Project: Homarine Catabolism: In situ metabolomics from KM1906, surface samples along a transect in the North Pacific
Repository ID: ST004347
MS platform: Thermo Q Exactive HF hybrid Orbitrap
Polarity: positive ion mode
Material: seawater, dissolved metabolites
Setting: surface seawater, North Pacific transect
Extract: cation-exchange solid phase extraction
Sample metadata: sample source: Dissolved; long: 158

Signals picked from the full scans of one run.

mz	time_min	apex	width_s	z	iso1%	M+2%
128.144	7.19	2.1e4	5	-	-	-
240.919	7.19	2.0e4	9	-	-	-
97.065	7.19	2.0e4	38	-	-	-
193.095	7.23	3.2e4	11	-	-	-
183.161	7.23	3.0e4	32	-	-	-
172.097	7.25	4.5e4	52	-	-	-
133.105	7.25	2.2e4	5	-	-	-
117.111	7.25	1.9e4	9	-	-	-
193.002	7.26	4.6e4	32	-	-	-
104.969	7.26	2.8e4	15	-	-	-
145.170	7.26	1.5e4	9	-	-	-
360.181	7.28	3.4e4	9	-	-	-
168.158	7.28	2.3e4	42	-	-	-
355.369	7.29	4.8e4	6	-	-	-
91.055	7.31	6.1e4	28	-	-	-
97.992	7.31	6.1e4	27	-	-	-
86.097	7.31	5.6e4	9	-	-	-
256.166	7.31	3.2e4	113	-	-	-
101.060	7.31	1.9e4	5	-	-	-
261.121	7.32	6.8e4	29	-	-	-
260.151	7.32	6.4e4	16	-	-	-
96.056	7.32	5.6e4	14	-	-	-
111.067	7.32	5.2e4	8	-	-	-
329.280	7.32	4.6e4	29	-	-	-
107.061	7.32	4.3e4	20	-	-	-
158.081	7.32	3.4e4	14	-	-	-
219.048	7.32	3.4e4	17	-	-	-
195.122	7.32	2.7e4	22	-	-	-
135.011	7.32	2.7e4	9	-	-	-
120.056	7.34	3.8e4	27	-	-	-
234.186	7.34	3.5e4	10	-	-	-
69.046	7.36	6.3e4	5	-	-	-
235.081	7.36	5.8e4	175	-	-	-
384.359	7.36	3.8e4	15	-	-	-
147.081	7.36	3.1e4	11	-	-	-
216.067	7.36	2.9e4	5	-	-	-
262.144	7.36	2.5e4	5	-	-	-
101.072	7.37	6.9e4	7	-	-	-
119.093	7.37	6.2e4	7	-	-	-
181.646	7.37	5.2e4	12	-	-	-
180.381	7.37	5.1e4	12	-	-	-
163.001	7.37	5.0e4	14	-	-	-
112.087	7.37	4.9e4	22	-	-	-
207.018	7.37	4.8e4	183	-	-	-
110.072	7.37	4.6e4	13	-	-	-
133.134	7.37	4.6e4	70	-	-	-
87.056	7.37	4.2e4	24	-	-	-
199.169	7.37	4.2e4	12	-	-	-
117.139	7.37	4.0e4	6	-	-	-
206.140	7.37	4.0e4	160	-	-	-
85.052	7.37	3.5e4	9	-	-	-
145.097	7.37	3.4e4	5	-	-	-
60.058	7.37	3.3e4	29	-	-	-
138.055	7.37	3.2e4	12	-	-	-
91.051	7.37	2.8e4	23	-	-	-
113.071	7.37	2.4e4	13	-	-	-
100.937	7.38	7.9e4	14	-	-	-
136.994	7.38	5.0e4	18	-	-	-
115.948	7.38	4.9e4	20	-	-	-
111.056	7.38	4.6e4	26	-	-	-
165.988	7.40	7.7e4	21	-	-	-
97.040	7.40	7.4e4	21	-	-	-
148.097	7.40	3.4e4	18	-	-	-
199.054	7.40	3.1e4	23	-	-	-
84.058	7.40	2.9e4	28	-	-	-
84.056	7.40	2.9e4	14	-	-	-
124.047	7.40	2.2e4	6	-	-	-
228.232	7.41	5.0e4	26	-	-	-
227.296	7.41	4.8e4	22	-	-	-
248.164	7.41	3.7e4	39	-	-	-
99.092	7.41	2.6e4	10	-	-	-
332.186	7.41	2.4e4	10	-	-	-
243.207	7.41	2.3e4	13	-	-	-
138.066	7.43	3.0e4	67	-	-	-
128.144	7.43	2.9e4	12	-	-	-
126.066	7.43	2.4e4	9	-	-	-
191.111	7.45	5.5e4	147	-	-	-
212.033	7.45	5.3e4	57	-	-	-
195.088	7.45	4.2e4	46	-	-	-
105.045	7.45	3.4e4	39	-	-	-
104.107	7.45	3.2e4	6	-	-	-
445.166	7.45	2.6e4	6	-	-	-
117.754	7.46	5.2e4	22	-	-	-
118.421	7.46	5.1e4	15	-	-	-
216.095	7.46	4.4e4	50	-	-	-
140.959	7.46	3.9e4	64	-	-	-
357.099	7.46	2.8e4	25	-	-	-
193.095	7.48	2.8e4	58	-	-	-
75.094	7.48	2.3e4	68	-	-	-
89.060	7.48	2.1e4	25	-	-	-
256.059	7.49	4.0e4	51	-	-	-
69.046	7.49	3.0e4	17	-	-	-
185.104	7.49	2.3e4	6	-	-	-
259.997	7.51	6.2e4	17	-	-	-
77.039	7.53	3.1e4	59	-	-	-
66.035	7.53	2.9e4	32	-	-	-
174.113	7.53	2.3e4	26	-	-	-
208.181	7.53	1.9e4	34	-	-	-
178.123	7.54	2.9e4	17	-	-	-
140.144	7.54	2.8e4	11	-	-	-
98.090	7.56	2.5e4	9	-	-	-
62.073	7.56	2.3e4	9	-	-	-
198.186	7.56	2.2e4	30	-	-	-
88.113	7.57	7.6e4	78	-	-	-
141.066	7.57	6.1e4	17	-	-	-
358.202	7.57	3.8e4	23	-	-	-
227.299	7.57	3.7e4	15	-	-	-
131.163	7.57	3.4e4	14	-	-	-
78.956	7.57	2.7e4	56	-	-	-
148.040	7.57	2.2e4	25	-	-	-
123.103	7.59	7.7e4	20	-	-	-
98.024	7.59	7.4e4	22	-	-	-
126.105	7.59	4.9e4	21	-	-	-
399.110	7.59	3.1e4	34	-	-	-
186.197	7.59	2.7e4	14	-	-	-
87.094	7.60	3.3e4	17	-	-	-
199.054	7.60	2.5e4	17	-	-	-
158.137	7.60	2.4e4	13	-	-	-
360.181	7.60	2.1e4	20	-	-	-
98.061	7.60	1.9e4	7	-	-	-
190.050	7.62	7.3e4	29	-	-	-
133.099	7.62	7.1e4	19	-	-	-
128.071	7.62	3.6e4	5	-	-	-
708.514	7.62	2.4e4	7	-	-	-
208.128	7.63	3.6e4	24	-	-	-
234.186	7.63	3.6e4	16	-	-	-
318.028	7.63	3.2e4	22	-	-	-
117.139	7.63	3.1e4	90	-	-	-
75.094	7.63	2.7e4	153	-	-	-
147.081	7.63	2.4e4	8	-	-	-
194.067	7.63	2.1e4	10	-	-	-
234.918	7.65	4.9e4	65	-	-	-
183.161	7.65	3.0e4	10	-	-	-
369.135	7.65	2.4e4	37	-	-	-
330.265	7.65	1.7e4	9	-	-	-
198.128	7.66	2.0e4	17	-	-	-
288.290	7.66	1.9e4	14	-	-	-
139.143	7.68	5.6e4	7	-	-	-
178.986	7.69	3.8e4	53	-	-	-
315.301	7.69	3.0e4	42	-	-	-
157.170	7.69	2.4e4	37	-	-	-
153.091	7.69	1.8e4	18	-	-	-
416.374	7.69	1.8e4	44	-	-	-
176.093	7.69	1.7e4	4	-	-	-
142.080	7.71	4.1e4	12	-	-	-
166.108	7.71	3.1e4	18	-	-	-
384.359	7.71	2.5e4	48	-	-	-
114.067	7.71	2.5e4	16	-	-	-
242.125	7.71	2.5e4	18	-	-	-
116.127	7.71	2.4e4	37	-	-	-
157.097	7.71	2.3e4	33	-	-	-
127.075	7.71	1.5e4	19	-	-	-
273.077	7.72	1.5e4	6	-	-	-
106.075	7.72	1.5e4	12	-	-	-
97.077	7.74	7.3e4	182	-	-	-
199.127	7.74	3.2e4	8	-	-	-
209.013	7.74	1.8e4	29	-	-	-
140.082	7.74	1.7e4	33	-	-	-
286.213	7.74	1.6e4	28	-	-	-
356.280	7.76	1.5e4	5	-	-	-
133.106	7.76	1.5e4	22	-	-	-
104.108	7.77	3.8e4	4	-	-	-
101.060	7.77	1.9e4	25	-	-	-
164.092	7.79	3.2e4	28	-	-	-
100.051	7.80	6.1e4	19	-	-	-
291.070	7.80	3.4e4	20	-	-	-
191.139	7.80	3.2e4	22	-	-	-
113.046	7.80	2.6e4	29	-	-	-
186.088	7.80	2.3e4	18	-	-	-
168.158	7.80	2.2e4	99	-	-	-
227.295	7.80	2.0e4	24	-	-	-
99.092	7.80	1.8e4	64	-	-	-
123.117	7.80	1.6e4	7	-	-	-
520.356	7.80	1.6e4	14	-	-	-
125.083	7.80	1.5e4	7	-	-	-
111.045	7.82	6.1e4	24	-	-	-
130.050	7.82	5.0e4	26	-	-	-
165.139	7.82	2.0e4	53	-	-	-
154.086	7.82	1.7e4	47	-	-	-
98.061	7.82	1.5e4	18	-	-	-
295.059	7.83	2.0e4	17	-	-	-
269.089	7.83	1.9e4	17	-	-	-
141.038	7.85	1.6e4	15	-	-	-
137.046	7.86	5.5e4	22	-	-	-
141.034	7.86	3.6e4	20	-	-	-
378.863	7.86	2.6e4	45	-	-	-
338.870	7.86	1.7e4	39	-	-	-
355.935	7.86	1.5e4	6	-	-	-
420.333	7.88	2.6e4	13	-	-	-
132.066	7.88	1.9e4	14	-	-	-
354.994	7.88	1.8e4	29	-	-	-
147.081	7.88	1.7e4	10	-	-	-
139.143	7.90	5.7e4	9	-	-	-
332.186	7.90	2.1e4	74	-	-	-
138.137	7.90	2.1e4	16	-	-	-
112.040	7.91	6.4e4	21	-	-	-
160.097	7.91	1.6e4	23	-	-	-
93.138	7.91	1.5e4	22	-	-	-
216.096	7.93	3.5e4	5	-	-	-
135.056	7.93	3.0e4	24	-	-	-
162.076	7.93	2.1e4	26	-	-	-
343.155	7.93	1.5e4	29	-	-	-
127.051	7.94	7.5e4	22	-	-	-
238.080	7.94	1.7e4	9	-	-	-
85.052	7.94	1.6e4	21	-	-	-
137.028	7.94	1.6e4	17	-	-	-
128.144	7.94	1.6e4	31	-	-	-
162.112	7.94	1.5e4	6	-	-	-
171.186	7.94	1.5e4	18	-	-	-
430.025	7.96	1.6e4	44	-	-	-
164.971	7.96	1.5e4	20	-	-	-
126.128	7.99	1.5e4	32	-	-	-
252.080	8.01	2.0e4	19	-	-	-
142.080	8.02	3.8e4	12	-	-	-
168.946	8.04	5.5e4	62	-	-	-
109.040	8.04	2.6e4	22	-	-	-
162.113	8.04	2.1e4	4	-	-	-
123.117	8.04	1.8e4	16	-	-	-
152.128	8.04	1.6e4	5	-	-	-
151.097	8.06	2.0e4	62	-	-	-
230.098	8.06	1.8e4	17	-	-	-
324.218	8.06	1.7e4	78	-	-	-
71.069	8.06	1.6e4	13	-	-	-
253.999	8.07	2.0e4	16	-	-	-
145.986	8.07	1.8e4	73	-	-	-
243.055	8.07	1.5e4	11	-	-	-
133.106	8.07	1.5e4	11	-	-	-
340.042	8.07	1.5e4	18	-	-	-
128.071	8.10	1.9e4	9	-	-	-
130.134	8.10	1.5e4	6	-	-	-
335.979	8.12	4.2e4	31	-	-	-
86.036	8.12	2.2e4	22	-	-	-
141.066	8.12	1.7e4	14	-	-	-
155.118	8.12	1.7e4	44	-	-	-
159.077	8.15	2.2e4	23	-	-	-
179.064	8.15	1.8e4	41	-	-	-
222.113	8.15	1.5e4	11	-	-	-
556.843	8.15	1.5e4	20	-	-	-
101.060	8.16	1.8e4	51	-	-	-
289.249	8.16	1.7e4	10	-	-	-
202.108	8.16	1.7e4	5	-	-	-
456.884	8.16	1.6e4	11	-	-	-
416.848	8.16	1.5e4	37	-	-	-
98.061	8.16	1.5e4	5	-	-	-
80.949	8.18	1.7e4	43	-	-	-
251.103	8.18	1.6e4	20	-	-	-
240.919	8.20	3.2e4	41	-	-	-
154.050	8.21	5.0e4	21	-	-	-
170.154	8.21	1.7e4	29	-	-	-
144.081	8.24	1.7e4	29	-	-	-
279.903	8.24	1.6e4	43	-	-	-
117.066	8.26	2.4e4	35	-	-	-
241.004	8.26	1.7e4	4	-	-	-
422.870	8.26	1.5e4	9	-	-	-
148.097	8.28	3.3e4	61	-	-	-
213.094	8.28	1.6e4	31	-	-	-
121.031	8.29	2.7e4	6	-	-	-
143.082	8.29	2.6e4	20	-	-	-
138.066	8.29	2.5e4	9	-	-	-
96.958	8.29	1.7e4	13	-	-	-
137.108	8.29	1.6e4	13	-	-	-
125.082	8.29	1.6e4	16	-	-	-
210.930	8.29	1.5e4	15	-	-	-
265.177	8.31	7.4e4	184	-	-	-
163.050	8.31	5.5e4	20	-	-	-
289.249	8.31	1.7e4	37	-	-	-
222.950	8.31	1.6e4	33	-	-	-
227.298	8.32	2.0e4	29	-	-	-
225.135	8.32	1.9e4	32	-	-	-
155.107	8.32	1.8e4	59	-	-	-
188.129	8.32	1.7e4	20	-	-	-
185.092	8.32	1.6e4	22	-	-	-
145.170	8.34	1.9e4	52	-	-	-
124.040	8.34	1.7e4	23	-	-	-
290.008	8.36	2.2e4	21	-	-	-
140.082	8.36	1.5e4	9	-	-	-
208.170	8.37	1.5e4	15	-	-	-
335.986	8.39	3.9e4	20	-	-	-
168.066	8.39	3.1e4	25	-	-	-
165.924	8.40	3.5e4	19	-	-	-
211.108	8.40	2.5e4	63	-	-	-
140.871	8.40	1.8e4	21	-	-	-
337.983	8.42	5.1e4	21	-	-	-
244.264	8.42	2.2e4	50	-	-	-
142.869	8.42	1.8e4	18	-	-	-
266.181	8.42	1.6e4	10	-	-	-
128.071	8.42	1.6e4	37	-	-	-
147.973	8.43	3.2e4	16	-	-	-
167.107	8.43	2.2e4	129	-	-	-
196.081	8.43	1.9e4	19	-	-	-
182.048	8.43	1.7e4	37	-	-	-
134.081	8.43	1.6e4	27	-	-	-
114.055	8.45	2.5e4	24	-	-	-
128.144	8.45	1.8e4	32	-	-	-
185.067	8.47	4.1e4	15	-	-	-
149.971	8.47	3.4e4	13	-	-	-
189.124	8.47	2.7e4	27	-	-	-
439.892	8.47	2.1e4	13	-	-	-
396.395	8.47	1.8e4	19	-	-	-
217.119	8.47	1.8e4	28	-	-	-
200.112	8.48	3.6e4	20	-	-	-
142.080	8.48	3.0e4	10	-	-	-
171.186	8.48	1.8e4	22	-	-	-
343.155	8.48	1.6e4	47	-	-	-
158.097	8.48	1.6e4	19	-	-	-
230.175	8.48	1.5e4	54	-	-	-
425.268	8.48	1.5e4	22	-	-	-
162.113	8.50	6.7e4	22	-	-	-
167.922	8.50	4.0e4	19	-	-	-
105.068	8.50	1.9e4	50	-	-	-
139.050	8.51	6.9e4	28	-	-	-
107.050	8.51	2.0e4	26	-	-	-
152.057	8.51	1.8e4	28	-	-	-
130.123	8.53	2.0e4	54	-	-	-
68.050	8.53	1.6e4	29	-	-	-
141.955	8.53	1.6e4	15	-	-	-
144.063	8.54	2.3e4	20	-	-	-
170.118	8.54	1.5e4	11	-	-	-
236.150	8.56	5.0e4	21	-	-	-
142.080	8.56	2.3e4	5	-	-	-
146.118	8.56	1.5e4	8	-	-	-
680.482	8.57	1.7e4	52	-	-	-
146.081	8.57	1.5e4	12	-	-	-
227.296	8.61	1.9e4	22	-	-	-
132.066	8.61	1.8e4	22	-	-	-
143.107	8.61	1.6e4	10	-	-	-
125.096	8.61	1.5e4	12	-	-	-
106.075	8.62	1.7e4	69	-	-	-
165.058	8.64	2.7e4	15	-	-	-
318.028	8.64	1.9e4	57	-	-	-
103.132	8.64	1.6e4	16	-	-	-
112.040	8.65	2.0e4	23	-	-	-
160.097	8.67	6.4e4	18	-	-	-
129.103	8.67	3.3e4	20	-	-	-
216.067	8.67	2.8e4	7	-	-	-
140.082	8.67	2.1e4	25	-	-	-
97.065	8.67	1.9e4	96	-	-	-
416.374	8.67	1.6e4	8	-	-	-
180.102	8.68	5.3e4	21	-	-	-
340.349	8.68	1.9e4	49	-	-	-
193.134	8.68	1.8e4	73	-	-	-
102.056	8.68	1.6e4	23	-	-	-
158.097	8.68	1.5e4	8	-	-	-
252.145	8.70	2.0e4	62	-	-	-
129.066	8.70	1.9e4	37	-	-	-
125.082	8.71	2.0e4	16	-	-	-
141.984	8.71	1.7e4	74	-	-	-
136.062	8.71	1.6e4	41	-	-	-
395.920	8.73	1.9e4	42	-	-	-
85.052	8.73	1.6e4	12	-	-	-
170.154	8.73	1.6e4	23	-	-	-
115.076	8.73	1.5e4	29	-	-	-
222.950	8.75	1.7e4	6	-	-	-
125.131	8.76	2.4e4	18	-	-	-
142.080	8.76	2.3e4	13	-	-	-
149.094	8.76	1.9e4	14	-	-	-
106.972	8.76	1.6e4	13	-	-	-
422.870	8.78	1.7e4	32	-	-	-
229.082	8.78	1.5e4	21	-	-	-
199.054	8.79	1.8e4	22	-	-	-
170.101	8.81	1.8e4	15	-	-	-
147.081	8.81	1.5e4	7	-	-	-
164.092	8.86	1.5e4	26	-	-	-
218.937	8.87	7.6e4	42	-	-	-
144.928	8.87	6.5e4	46	-	-	-
168.946	8.87	5.3e4	35	-	-	-
162.985	8.87	2.6e4	63	-	-	-
185.154	8.87	1.5e4	9	-	-	-
77.039	8.89	2.8e4	33	-	-	-
96.958	8.89	2.4e4	27	-	-	-
174.113	8.89	1.9e4	93	-	-	-
127.051	8.89	1.8e4	38	-	-	-
60.058	8.90	3.0e4	60	-	-	-
109.077	8.90	2.3e4	15	-	-	-
120.056	8.90	1.9e4	12	-	-	-
213.976	8.92	2.3e4	14	-	-	-
252.026	8.92	2.0e4	33	-	-	-
167.057	8.92	2.0e4	15	-	-	-
154.087	8.93	1.5e4	56	-	-	-
224.129	8.95	7.7e4	18	-	-	-
154.050	8.95	6.6e4	19	-	-	-
255.021	8.95	2.5e4	21	-	-	-
430.025	8.95	1.7e4	24	-	-	-
178.108	8.96	4.0e4	21	-	-	-
402.885	8.96	2.0e4	47	-	-	-
122.007	8.96	1.8e4	35	-	-	-
158.081	8.96	1.7e4	26	-	-	-
130.134	8.96	1.5e4	35	-	-	-
151.112	8.96	1.5e4	8	-	-	-
291.069	8.98	1.7e4	17	-	-	-
106.972	8.98	1.6e4	12	-	-	-
300.885	9.00	5.2e4	34	-	-	-
161.983	9.00	2.5e4	18	-	-	-
227.076	9.00	2.0e4	16	-	-	-
279.903	9.00	1.9e4	49	-	-	-
280.900	9.00	1.9e4	35	-	-	-
154.059	9.00	1.7e4	32	-	-	-
194.103	9.00	1.7e4	40	-	-	-
286.117	9.00	1.6e4	6	-	-	-
216.951	9.00	1.5e4	12	-	-	-
